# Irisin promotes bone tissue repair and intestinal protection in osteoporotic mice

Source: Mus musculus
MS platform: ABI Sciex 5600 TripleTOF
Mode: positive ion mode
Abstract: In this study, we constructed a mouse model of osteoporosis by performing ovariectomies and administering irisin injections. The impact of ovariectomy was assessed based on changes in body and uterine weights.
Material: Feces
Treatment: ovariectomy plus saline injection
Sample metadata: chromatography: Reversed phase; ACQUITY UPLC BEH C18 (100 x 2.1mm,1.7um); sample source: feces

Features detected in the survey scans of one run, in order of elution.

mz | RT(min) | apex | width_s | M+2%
223.1692 | 4.44 | 1.0e6 | 17 | -
301.1546 | 4.44 | 1.0e6 | 12 | -
320.1884 | 4.44 | 9.6e5 | 5 | -
605.2971 | 4.44 | 9.3e5 | 28 | -
351.1225 | 4.45 | 4.3e6 | 9 | -
403.2478 | 4.45 | 4.0e6 | 12 | -
95.0858 | 4.45 | 4.0e6 | 8 | -
90.8420 | 4.45 | 3.6e6 | 3 | -
191.0701 | 4.45 | 2.6e6 | 47 | -
548.3250 | 4.45 | 2.3e6 | 6 | -
501.3208 | 4.45 | 2.1e6 | 12 | -
467.3158 | 4.45 | 1.5e6 | 12 | -
259.1437 | 4.45 | 1.5e6 | 5 | -
495.2773 | 4.45 | 1.5e6 | 5 | -
214.1800 | 4.45 | 1.3e6 | 9 | -
469.7961 | 4.45 | 1.1e6 | 7 | -
121.0284 | 4.45 | 1.1e6 | 62 | -
109.0650 | 4.45 | 1.0e6 | 36 | -
294.1519 | 4.45 | 1.0e6 | 10 | -
336.2533 | 4.45 | 9.2e5 | 3 | -
81.0703 | 4.46 | 8.0e6 | 21 | -
147.1166 | 4.46 | 6.3e6 | 5 | -
93.0701 | 4.46 | 3.2e6 | 5 | -
466.3156 | 4.46 | 2.5e6 | 5 | -
90.9534 | 4.46 | 2.2e6 | 3 | -
491.1698 | 4.46 | 2.2e6 | 8 | -
542.2895 | 4.46 | 1.5e6 | 6 | -
464.2175 | 4.46 | 1.2e6 | 3 | -
388.3056 | 4.46 | 1.2e6 | 3 | -
475.3059 | 4.46 | 9.5e5 | 12 | -
457.2947 | 4.46 | 9.1e5 | 20 | -
83.0495 | 4.46 | 8.8e5 | 3 | -
133.1010 | 4.48 | 5.5e6 | 20 | -
409.2952 | 4.48 | 5.1e6 | 5 | -
503.3367 | 4.48 | 3.8e6 | 11 | -
117.0699 | 4.48 | 3.1e6 | 22 | -
199.1478 | 4.48 | 2.8e6 | 12 | -
353.1381 | 4.48 | 2.4e6 | 11 | -
325.2519 | 4.48 | 1.9e6 | 21 | -
175.1116 | 4.48 | 1.2e6 | 27 | -
443.2790 | 4.48 | 9.8e5 | 66 | -
345.2783 | 4.49 | 8.6e6 | 5 | -
105.0700 | 4.49 | 8.3e6 | 16 | -
161.1323 | 4.49 | 7.9e6 | 11 | -
145.1010 | 4.49 | 7.3e6 | 19 | -
119.0856 | 4.49 | 7.0e6 | 22 | -
173.1324 | 4.49 | 6.0e6 | 10 | -
319.2419 | 4.49 | 5.4e6 | 9 | -
135.1166 | 4.49 | 4.5e6 | 10 | -
327.2679 | 4.49 | 3.5e6 | 9 | -
195.1378 | 4.49 | 3.3e6 | 16 | -
275.2003 | 4.49 | 3.3e6 | 10 | -
273.1847 | 4.49 | 3.1e6 | 7 | -
247.1690 | 4.49 | 3.0e6 | 11 | -
129.0698 | 4.49 | 2.8e6 | 24 | -
235.1691 | 4.49 | 2.8e6 | 29 | -
181.1221 | 4.49 | 2.8e6 | 12 | -
149.1323 | 4.49 | 2.7e6 | 14 | -
469.2946 | 4.49 | 2.6e6 | 10 | -
213.1635 | 4.49 | 2.5e6 | 18 | -
593.3336 | 4.49 | 2.5e6 | 10 | -
93.3175 | 4.49 | 2.4e6 | 12 | -
289.2158 | 4.49 | 2.4e6 | 10 | -
193.1221 | 4.49 | 2.2e6 | 13 | -
177.1272 | 4.49 | 2.0e6 | 10 | -
187.1479 | 4.49 | 2.0e6 | 13 | -
241.1947 | 4.49 | 1.8e6 | 14 | -
233.1533 | 4.49 | 1.8e6 | 10 | -
391.3103 | 4.49 | 1.7e6 | 6 | -
391.2573 | 4.49 | 1.7e6 | 10 | -
163.1116 | 4.49 | 1.6e6 | 33 | -
165.1272 | 4.49 | 1.5e6 | 15 | -
261.1846 | 4.49 | 1.5e6 | 21 | -
287.2004 | 4.49 | 1.5e6 | 14 | -
88.8149 | 4.49 | 1.2e6 | 10 | -
705.3498 | 4.49 | 1.2e6 | 6 | -
205.1222 | 4.49 | 1.0e6 | 7 | -
144.0931 | 4.49 | 9.6e5 | 8 | -
93.5683 | 4.49 | 8.7e5 | 9 | -
95.0859 | 4.50 | 5.9e6 | 10 | -
131.0854 | 4.50 | 5.3e6 | 20 | -
107.0856 | 4.50 | 4.3e6 | 22 | -
300.1988 | 4.50 | 4.1e6 | 5 | -
255.2106 | 4.50 | 3.5e6 | 19 | -
207.1378 | 4.50 | 3.1e6 | 12 | -
93.0701 | 4.50 | 3.1e6 | 8 | -
90.9534 | 4.50 | 3.0e6 | 5 | -
115.0543 | 4.50 | 2.2e6 | 22 | -
171.1167 | 4.50 | 1.7e6 | 24 | -
266.1068 | 4.50 | 1.7e6 | 5 | -
85.0652 | 4.50 | 1.7e6 | 15 | -
443.3154 | 4.50 | 1.6e6 | 42 | -
179.1429 | 4.50 | 1.4e6 | 16 | -
273.2213 | 4.50 | 1.3e6 | 22 | -
215.1793 | 4.50 | 1.1e6 | 10 | -
197.1323 | 4.50 | 1.0e6 | 21 | -
430.3161 | 4.51 | 5.3e6 | 4 | -
408.3101 | 4.51 | 4.6e6 | 10 | -
121.1011 | 4.51 | 3.8e6 | 13 | -
175.1480 | 4.51 | 2.3e6 | 14 | -
275.1753 | 4.51 | 1.9e6 | 3 | -
372.2902 | 4.51 | 1.8e6 | 4 | -
309.2573 | 4.51 | 1.5e6 | 10 | -
163.1479 | 4.51 | 1.5e6 | 11 | -
451.3184 | 4.51 | 1.5e6 | 17 | -
390.2993 | 4.51 | 1.4e6 | 4 | -
253.1946 | 4.51 | 1.1e6 | 17 | -
955.5801 | 4.51 | 8.8e5 | 4 | -
385.3422 | 4.52 | 7.4e6 | 5 | -
264.2319 | 4.52 | 3.8e6 | 4 | -
485.3260 | 4.52 | 2.2e6 | 39 | -
259.0962 | 4.52 | 1.9e6 | 4 | -
227.1791 | 4.52 | 1.5e6 | 12 | -
219.1379 | 4.52 | 9.0e5 | 33 | -
789.5503 | 4.53 | 6.9e6 | 5 | -
346.2221 | 4.53 | 6.2e6 | 5 | -
305.1744 | 4.53 | 5.5e6 | 5 | -
253.2161 | 4.53 | 2.1e6 | 4 | -
210.1123 | 4.53 | 2.0e6 | 6 | -
271.2268 | 4.53 | 1.9e6 | 4 | -
363.3010 | 4.53 | 1.7e6 | 12 | -
560.2712 | 4.53 | 9.9e5 | 3 | -
941.6003 | 4.54 | 2.9e6 | 7 | -
459.3104 | 4.54 | 2.2e6 | 7 | -
426.3210 | 4.54 | 2.2e6 | 12 | -
875.6219 | 4.54 | 2.2e6 | 5 | -
328.2119 | 4.54 | 1.4e6 | 12 | -
182.1175 | 4.54 | 1.2e6 | 8 | -
424.2519 | 4.54 | 1.2e6 | 3 | -
786.5991 | 4.54 | 1.0e6 | 12 | -
153.0909 | 4.54 | 9.1e5 | 8 | -
123.0441 | 4.54 | 8.9e5 | 89 | -
118.0652 | 4.56 | 5.4e6 | 27 | -
555.3097 | 4.56 | 2.4e6 | 3 | -
531.3109 | 4.56 | 2.1e6 | 3 | -
315.2524 | 4.56 | 2.0e6 | 9 | -
505.3157 | 4.56 | 2.0e6 | 11 | -
279.2317 | 4.56 | 2.0e6 | 23 | -
317.2469 | 4.56 | 1.8e6 | 11 | -
427.2844 | 4.56 | 1.6e6 | 49 | -
123.1169 | 4.56 | 1.5e6 | 187 | -
336.2532 | 4.56 | 1.4e6 | 3 | -
112.1123 | 4.56 | 1.3e6 | 36 | -
326.2321 | 4.56 | 1.3e6 | 8 | -
550.3410 | 4.56 | 1.3e6 | 5 | -
244.6375 | 4.56 | 1.3e6 | 3 | -
191.1429 | 4.56 | 1.2e6 | 13 | -
344.1891 | 4.56 | 1.2e6 | 8 | -
143.1623 | 4.56 | 1.1e6 | 25 | -
211.1480 | 4.56 | 9.2e5 | 13 | -
90.8420 | 4.57 | 8.1e6 | 8 | -
421.3057 | 4.57 | 7.6e6 | 5 | -
303.1701 | 4.57 | 2.8e6 | 8 | -
209.1533 | 4.57 | 2.2e6 | 14 | -
453.3572 | 4.57 | 2.2e6 | 6 | -
837.0568 | 4.57 | 1.9e6 | 9 | -
382.2578 | 4.57 | 1.6e6 | 5 | -
99.1355 | 4.57 | 1.4e6 | 20 | -
259.1692 | 4.57 | 1.2e6 | 15 | -
217.1586 | 4.57 | 1.2e6 | 34 | -
781.5599 | 4.57 | 9.9e5 | 5 | -
91.0649 | 4.57 | 9.7e5 | 6 | -
844.5420 | 4.57 | 9.3e5 | 5 | -
334.2740 | 4.58 | 8.2e6 | 5 | -
411.3251 | 4.58 | 4.1e6 | 4 | -
265.1508 | 4.58 | 1.5e6 | 7 | -
319.1898 | 4.58 | 1.0e6 | 6 | -
205.1585 | 4.58 | 9.9e5 | 39 | -
471.3100 | 4.59 | 5.0e6 | 10 | -
514.3191 | 4.59 | 4.7e6 | 5 | -
496.3093 | 4.59 | 2.7e6 | 5 | -
90.6179 | 4.59 | 2.1e6 | 4 | -
357.2789 | 4.59 | 1.9e6 | 4 | -
478.2983 | 4.59 | 1.6e6 | 10 | -
519.3134 | 4.59 | 1.5e6 | 8 | -
299.2003 | 4.59 | 1.1e6 | 14 | -
843.6320 | 4.59 | 1.0e6 | 6 | -
480.3141 | 4.60 | 7.9e6 | 5 | -
449.3260 | 4.60 | 5.2e6 | 8 | -
377.2680 | 4.60 | 2.6e6 | 5 | -
396.2976 | 4.60 | 2.0e6 | 4 | -
467.3364 | 4.60 | 1.9e6 | 5 | -
412.3057 | 4.60 | 1.9e6 | 5 | -
857.6115 | 4.60 | 1.5e6 | 10 | -
90.7293 | 4.60 | 1.4e6 | 3 | -
361.2367 | 4.60 | 1.4e6 | 8 | -
517.3157 | 4.60 | 1.0e6 | 7 | -
329.2476 | 4.61 | 3.8e6 | 5 | -
347.2581 | 4.61 | 3.5e6 | 4 | -
491.3371 | 4.61 | 1.5e6 | 33 | -
459.3469 | 4.61 | 1.3e6 | 10 | -
243.6298 | 4.62 | 1.1e6 | 3 | -
416.3365 | 4.62 | 9.6e5 | 8 | -
508.3628 | 4.63 | 4.9e6 | 4 | -
801.5487 | 4.63 | 3.1e6 | 5 | -
342.2636 | 4.63 | 2.0e6 | 10 | -
434.3344 | 4.63 | 1.6e6 | 13 | -
152.0528 | 4.63 | 1.5e6 | 5 | -
873.6070 | 4.63 | 1.2e6 | 9 | -
256.2629 | 4.63 | 1.2e6 | 4 | -
855.5960 | 4.63 | 8.6e5 | 6 | -
831.5618 | 4.63 | 8.5e5 | 5 | -
411.2894 | 4.65 | 4.9e6 | 12 | -
90.6181 | 4.65 | 4.6e6 | 7 | -
830.5776 | 4.65 | 2.4e6 | 4 | -
90.7296 | 4.65 | 2.4e6 | 5 | -
128.0620 | 4.65 | 2.3e6 | 21 | -
779.5439 | 4.65 | 1.8e6 | 4 | -
795.5394 | 4.65 | 1.5e6 | 3 | -
260.2581 | 4.65 | 8.5e5 | 4 | -
797.5550 | 4.66 | 7.1e6 | 9 | -
183.1014 | 4.66 | 5.3e6 | 6 | -
245.1533 | 4.66 | 4.5e6 | 9 | -
271.1689 | 4.66 | 3.5e6 | 4 | -
143.0853 | 4.66 | 3.2e6 | 21 | -
317.2258 | 4.66 | 2.6e6 | 6 | -
169.1010 | 4.66 | 1.7e6 | 16 | -
383.3273 | 4.66 | 1.7e6 | 9 | -
209.1323 | 4.66 | 1.5e6 | 10 | -
227.1427 | 4.66 | 1.4e6 | 10 | -
480.3312 | 4.66 | 9.2e5 | 9 | -
451.3411 | 4.67 | 2.8e6 | 6 | -
106.0653 | 4.67 | 2.2e6 | 11 | -
835.5447 | 4.67 | 1.9e6 | 5 | -
572.3580 | 4.67 | 1.3e6 | 3 | -
93.0702 | 4.68 | 3.1e6 | 13 | -
185.1322 | 4.68 | 2.3e6 | 21 | -
492.3683 | 4.68 | 1.8e6 | 4 | -
455.2769 | 4.68 | 1.4e6 | 12 | -
301.2157 | 4.68 | 1.4e6 | 28 | -
141.0697 | 4.68 | 1.3e6 | 25 | -
130.0776 | 4.68 | 1.2e6 | 15 | -
103.0544 | 4.68 | 1.0e6 | 6 | -
429.2612 | 4.69 | 3.9e6 | 16 | -
155.0854 | 4.69 | 1.7e6 | 11 | -
319.2269 | 4.69 | 1.5e6 | 33 | -
97.8200 | 4.69 | 1.2e6 | 6 | -
290.2683 | 4.69 | 1.2e6 | 3 | -
501.3333 | 4.69 | 1.1e6 | 5 | -
431.2767 | 4.70 | 4.2e6 | 7 | -
837.5549 | 4.70 | 1.5e6 | 14 | -
943.5237 | 4.70 | 1.2e6 | 5 | -
99.1363 | 4.70 | 1.2e6 | 6 | -
309.2573 | 4.70 | 1.1e6 | 8 | -
370.2046 | 4.70 | 1.0e6 | 8 | -
294.2145 | 4.70 | 9.3e5 | 16 | -
365.3166 | 4.70 | 9.2e5 | 8 | -
406.3524 | 4.71 | 2.7e6 | 5 | -
320.2949 | 4.71 | 2.5e6 | 8 | -
269.2109 | 4.71 | 1.7e6 | 7 | -
265.1798 | 4.71 | 1.2e6 | 43 | -
161.0960 | 4.71 | 1.0e6 | 133 | -
283.1904 | 4.71 | 9.9e5 | 10 | -
335.2215 | 4.71 | 9.5e5 | 25 | -
427.3207 | 4.73 | 7.9e6 | 5 | -
655.2751 | 4.73 | 3.5e6 | 3 | -
435.2856 | 4.73 | 1.9e6 | 7 | -
287.2213 | 4.73 | 1.7e6 | 7 | -
328.1411 | 4.73 | 1.3e6 | 7 | -
457.2953 | 4.73 | 9.1e5 | 20 | -
123.0805 | 4.74 | 3.1e6 | 12 | -
481.3286 | 4.74 | 2.4e6 | 4 | -
437.3408 | 4.74 | 1.0e6 | 19 | -
426.3214 | 4.75 | 4.9e6 | 6 | -
465.3211 | 4.75 | 1.7e6 | 12 | -
446.3101 | 4.75 | 1.7e6 | 7 | -
393.2787 | 4.75 | 8.9e5 | 12 | -
302.2144 | 4.76 | 5.8e6 | 4 | -
386.2902 | 4.76 | 5.5e6 | 5 | -
482.2937 | 4.76 | 5.1e6 | 5 | -
244.2635 | 4.76 | 4.9e6 | 5 | -
273.1369 | 4.76 | 2.0e6 | 17 | -
632.4115 | 4.76 | 1.5e6 | 21 | -
359.2216 | 4.76 | 1.2e6 | 11 | -
315.2316 | 4.76 | 1.0e6 | 14 | -
157.1222 | 4.76 | 1.0e6 | 20 | -
307.1904 | 4.76 | 9.6e5 | 12 | -
237.1846 | 4.76 | 8.5e5 | 7 | -
254.2477 | 4.77 | 4.3e6 | 5 | -
329.2437 | 4.77 | 3.2e6 | 7 | -
333.2058 | 4.77 | 1.1e6 | 20 | -
287.1405 | 4.77 | 8.6e5 | 3 | -
448.7812 | 4.79 | 2.1e6 | 12 | -
422.2896 | 4.79 | 2.0e6 | 12 | -
464.3197 | 4.79 | 1.5e6 | 13 | -
198.1488 | 4.79 | 1.2e6 | 11 | -
285.6641 | 4.81 | 5.9e6 | 18 | -
485.2681 | 4.81 | 1.2e6 | 5 | -
443.2788 | 4.81 | 9.2e5 | 18 | -
318.2798 | 4.81 | 8.5e5 | 6 | -
387.3581 | 4.82 | 3.6e6 | 4 | -
346.2048 | 4.82 | 2.2e6 | 7 | -
488.3085 | 4.82 | 1.3e6 | 13 | -
211.1804 | 4.82 | 1.1e6 | 5 | -
653.3538 | 4.82 | 8.6e5 | 7 | -
487.3417 | 4.83 | 3.2e6 | 10 | -
279.2317 | 4.83 | 2.8e6 | 11 | -
356.1893 | 4.83 | 1.7e6 | 5 | -
540.3351 | 4.83 | 1.2e6 | 10 | -
423.3611 | 4.83 | 1.2e6 | 7 | -
437.3045 | 4.84 | 9.1e6 | 6 | -
445.3306 | 4.84 | 1.8e6 | 13 | -
412.3056 | 4.84 | 1.4e6 | 6 | -
416.3368 | 4.84 | 1.3e6 | 3 | -
857.6125 | 4.84 | 1.3e6 | 10 | -
441.3724 | 4.84 | 1.1e6 | 8 | -
289.1796 | 4.84 | 9.1e5 | 13 | -
239.1488 | 4.84 | 8.7e5 | 22 | -
395.2944 | 4.85 | 5.9e6 | 15 | -
830.5775 | 4.85 | 5.3e6 | 3 | -
442.3525 | 4.85 | 4.8e6 | 4 | -
452.3366 | 4.85 | 3.2e6 | 7 | -
313.2373 | 4.85 | 2.6e6 | 9 | -
584.3617 | 4.85 | 1.6e6 | 6 | -
370.2460 | 4.85 | 1.2e6 | 14 | -
483.3115 | 4.85 | 1.2e6 | 18 | -
879.5973 | 4.85 | 1.1e6 | 6 | -
94.0454 | 4.85 | 9.2e5 | 16 | -
228.1958 | 4.86 | 5.3e6 | 9 | -
462.3036 | 4.86 | 2.2e6 | 5 | -
305.2107 | 4.86 | 1.5e6 | 6 | -
427.2606 | 4.87 | 1.0e6 | 9 | -
593.3580 | 4.87 | 1.0e6 | 4 | -
256.2634 | 4.88 | 4.8e6 | 4 | -
522.4265 | 4.88 | 3.8e6 | 6 | -
468.3798 | 4.88 | 1.4e6 | 5 | -
310.1650 | 4.88 | 1.1e6 | 4 | -
368.2797 | 4.90 | 8.0e6 | 5 | -
102.0341 | 4.90 | 6.2e6 | 13 | -
445.3048 | 4.90 | 4.7e6 | 4 | -
258.2791 | 4.90 | 3.1e6 | 4 | -
405.3108 | 4.90 | 2.4e6 | 4 | -
89.5072 | 4.90 | 2.1e6 | 14 | -
418.3891 | 4.90 | 1.8e6 | 3 | -
81.5211 | 4.90 | 1.7e6 | 17 | -
496.4111 | 4.90 | 1.6e6 | 6 | -
243.6298 | 4.90 | 1.4e6 | 7 | -
113.9639 | 4.90 | 1.4e6 | 16 | -
239.1640 | 4.90 | 1.1e6 | 21 | -
370.2048 | 4.90 | 1.0e6 | 5 | -
110.5219 | 4.90 | 9.7e5 | 5 | -
461.3262 | 4.90 | 8.9e5 | 21 | -
319.1539 | 4.90 | 8.6e5 | 4 | -
522.3791 | 4.90 | 8.5e5 | 4 | -
99.5314 | 4.91 | 1.8e6 | 12 | -
328.2303 | 4.91 | 1.5e6 | 5 | -
503.2998 | 4.91 | 1.2e6 | 13 | -
299.2370 | 4.92 | 3.1e6 | 6 | -
288.2897 | 4.92 | 2.7e6 | 5 | -
279.0932 | 4.92 | 1.7e6 | 5 | -
111.0204 | 4.92 | 1.7e6 | 14 | -
490.3247 | 4.92 | 1.6e6 | 7 | -
498.2886 | 4.92 | 1.2e6 | 3 | -
518.4057 | 4.92 | 1.2e6 | 3 | -
264.1431 | 4.92 | 1.1e6 | 16 | -
227.1642 | 4.92 | 9.7e5 | 6 | -
409.3461 | 4.92 | 8.5e5 | 8 | -
475.3426 | 4.93 | 7.5e6 | 5 | -
385.2373 | 4.93 | 2.8e6 | 6 | -
440.3239 | 4.93 | 2.2e6 | 6 | -
521.2934 | 4.93 | 1.1e6 | 7 | -
249.1960 | 4.93 | 1.1e6 | 7 | -
337.2375 | 4.93 | 1.0e6 | 19 | -
344.2795 | 4.94 | 8.7e6 | 4 | -
482.2935 | 4.94 | 5.1e6 | 5 | -
265.1509 | 4.94 | 3.3e6 | 15 | -
90.8417 | 4.94 | 2.6e6 | 3 | -
832.5932 | 4.94 | 2.4e6 | 5 | -
908.5905 | 4.94 | 2.0e6 | 6 | -
517.3155 | 4.94 | 1.7e6 | 5 | -
492.3678 | 4.94 | 1.2e6 | 7 | -
478.2990 | 4.94 | 1.2e6 | 3 | -
284.6564 | 4.94 | 1.1e6 | 6 | -
385.3427 | 4.94 | 1.1e6 | 3 | -
224.2008 | 4.94 | 1.1e6 | 4 | -
495.3068 | 4.94 | 9.9e5 | 7 | -
881.6122 | 4.94 | 9.2e5 | 9 | -
288.2532 | 4.95 | 2.9e6 | 5 | -
583.2547 | 4.95 | 1.6e6 | 5 | -
544.3126 | 4.96 | 1.9e6 | 5 | -
321.1695 | 4.96 | 1.2e6 | 11 | -
494.3468 | 4.96 | 1.1e6 | 6 | -
458.3476 | 4.97 | 1.4e6 | 3 | -
337.2011 | 4.97 | 1.2e6 | 14 | -
559.3416 | 4.97 | 1.1e6 | 8 | -
433.2951 | 4.97 | 1.1e6 | 6 | -
90.9535 | 4.99 | 7.3e6 | 3 | -
428.7699 | 4.99 | 2.1e6 | 12 | -
91.0649 | 4.99 | 2.0e6 | 3 | -
90.9520 | 4.99 | 1.3e6 | 9 | -
378.3109 | 4.99 | 1.1e6 | 4 | -
409.2848 | 4.99 | 1.0e6 | 5 | -
158.1539 | 5.00 | 2.0e6 | 13 | -
295.1901 | 5.00 | 1.0e6 | 10 | -
316.2843 | 5.01 | 6.2e6 | 4 | -
480.3528 | 5.01 | 4.2e6 | 8 | -
253.6429 | 5.01 | 1.5e6 | 11 | -
504.2404 | 5.01 | 1.3e6 | 16 | -
338.2558 | 5.02 | 3.4e6 | 10 | -
88.8408 | 5.02 | 1.5e6 | 3 | -
